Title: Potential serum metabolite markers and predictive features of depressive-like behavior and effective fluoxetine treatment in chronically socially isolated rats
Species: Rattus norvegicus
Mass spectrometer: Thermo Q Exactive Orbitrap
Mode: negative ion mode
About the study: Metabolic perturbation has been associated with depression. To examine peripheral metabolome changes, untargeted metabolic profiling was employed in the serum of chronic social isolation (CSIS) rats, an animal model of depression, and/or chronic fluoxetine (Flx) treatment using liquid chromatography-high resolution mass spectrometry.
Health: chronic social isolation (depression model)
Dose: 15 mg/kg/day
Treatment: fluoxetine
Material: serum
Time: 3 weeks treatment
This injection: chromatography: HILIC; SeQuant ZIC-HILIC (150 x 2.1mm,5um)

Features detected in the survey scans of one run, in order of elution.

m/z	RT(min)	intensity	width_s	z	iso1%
237.0554	14.26	1.5e5	13	-	-
221.0126	14.26	6.9e4	36	-	-
711.8290	14.26	2.8e4	20	2	75
187.0087	14.26	1.2e4	33	-	-
158.0469	14.26	9.3e3	46	-	-
127.0042	14.26	8.0e3	56	-	-
85.0048	14.26	6.8e3	23	-	-
61.9882	14.32	4.4e5	23	-	-
215.0334	14.32	6.7e4	115	-	-
89.0154	14.32	6.3e4	56	-	-
89.0346	14.32	4.7e4	53	-	-
220.0078	14.32	2.6e4	36	-	-
292.9865	14.32	2.4e4	49	-	-
316.9475	14.32	1.9e4	49	-	-
711.2197	14.32	1.9e4	26	-	-
360.9738	14.32	1.8e4	33	-	-
121.0056	14.32	1.1e4	165	-	-
172.0988	14.32	1.0e4	217	-	-
171.0672	14.32	8.8e3	211	-	-
175.0258	14.32	7.0e3	49	-	-
75.0090	14.37	3.1e5	13	-	-
224.9997	14.37	3.7e4	69	-	-
172.9586	14.37	3.0e4	43	-	-
282.9577	14.37	8.2e3	43	-	-
227.1154	14.43	2.9e5	13	-	-
89.0027	14.43	8.6e4	49	-	-
262.9895	14.43	3.0e4	36	-	-
213.9111	14.43	1.5e4	62	-	-
240.9468	14.43	1.1e4	129	-	-
173.9633	14.43	9.5e3	73	-	-
94.0056	14.43	7.9e3	20	-	-
265.1476	14.43	7.4e3	111	-	-
170.9450	14.43	7.1e3	23	-	-
89.0468	14.48	6.4e4	16	-	-
294.1129	14.48	4.4e4	13	-	-
217.0301	14.48	2.3e4	76	-	-
94.9257	14.48	1.5e4	111	-	-
568.3622	14.48	1.2e4	82	-	-
154.9484	14.48	1.2e4	40	-	-
208.9351	14.48	1.1e4	26	-	-
210.0704	14.48	7.5e3	33	-	-
176.8441	14.48	6.9e3	26	-	-
128.9342	14.54	1.9e5	162	-	-
243.1712	14.54	3.1e4	16	-	-
238.9319	14.54	1.1e4	30	-	-
269.0253	14.54	1.1e4	53	-	-
84.9436	14.54	1.0e4	118	-	-
164.0363	14.54	8.6e3	144	-	-
156.0062	14.54	7.8e3	105	-	-
384.9351	14.54	7.6e3	59	-	-
350.9451	14.54	7.0e3	59	-	-
154.0156	14.54	6.9e3	23	-	-
216.0364	14.54	6.7e3	20	-	-
83.0255	14.59	7.8e4	151	-	-
98.9079	14.59	1.0e4	72	-	-
169.0878	14.59	7.0e3	46	-	-
152.0363	14.59	6.9e3	43	-	-
132.8690	14.65	3.6e5	36	-	-
129.9769	14.65	6.7e4	108	-	-
89.0330	14.65	5.9e4	16	-	-
221.9738	14.65	3.9e4	20	-	-
138.8613	14.65	2.2e4	53	-	-
199.9790	14.65	1.4e4	26	-	-
337.0126	14.65	1.4e4	49	-	-
224.0780	14.70	1.0e5	16	-	-
268.1035	14.70	6.9e4	13	-	-
214.0493	14.70	5.9e4	16	1	12
80.9752	14.70	2.2e4	346	-	-
128.0543	14.70	7.8e3	138	-	-
123.9476	14.70	6.7e3	23	-	-
89.0223	14.76	3.6e5	66	-	-
146.9624	14.76	1.2e4	56	-	-
232.9754	14.76	7.1e3	16	-	-
162.8949	14.81	2.7e4	134	-	-
125.0369	14.81	1.0e4	115	-	-
121.0722	14.81	7.9e3	13	-	-
258.1457	14.87	6.0e4	16	-	-
338.9794	14.87	1.5e4	79	-	-
383.0057	14.87	9.2e3	36	-	-
205.0028	14.87	9.0e3	52	-	-
253.1195	14.87	8.3e3	16	-	-
272.0887	14.87	8.1e3	135	-	-
292.9738	14.87	7.7e3	23	-	-
201.1363	14.92	4.7e5	13	1	10
101.0254	14.92	3.8e5	72	-	-
75.0089	14.92	3.6e5	39	-	-
71.0139	14.92	1.1e5	49	-	-
203.0055	14.92	6.7e4	65	-	-
148.9508	14.92	2.2e4	55	-	-
269.1230	14.92	2.1e4	10	-	-
175.0061	14.92	1.7e4	111	-	-
121.0420	14.92	1.0e4	162	-	-
210.0705	14.92	7.4e3	23	-	-
126.9371	14.98	3.2e5	59	-	-
89.0027	14.98	7.9e4	39	-	-
114.9343	14.98	2.6e4	13	-	-
92.9285	14.98	2.5e4	66	-	-
211.9140	14.98	2.1e4	111	-	-
197.0228	14.98	1.9e4	39	-	-
169.9055	14.98	1.6e4	16	-	-
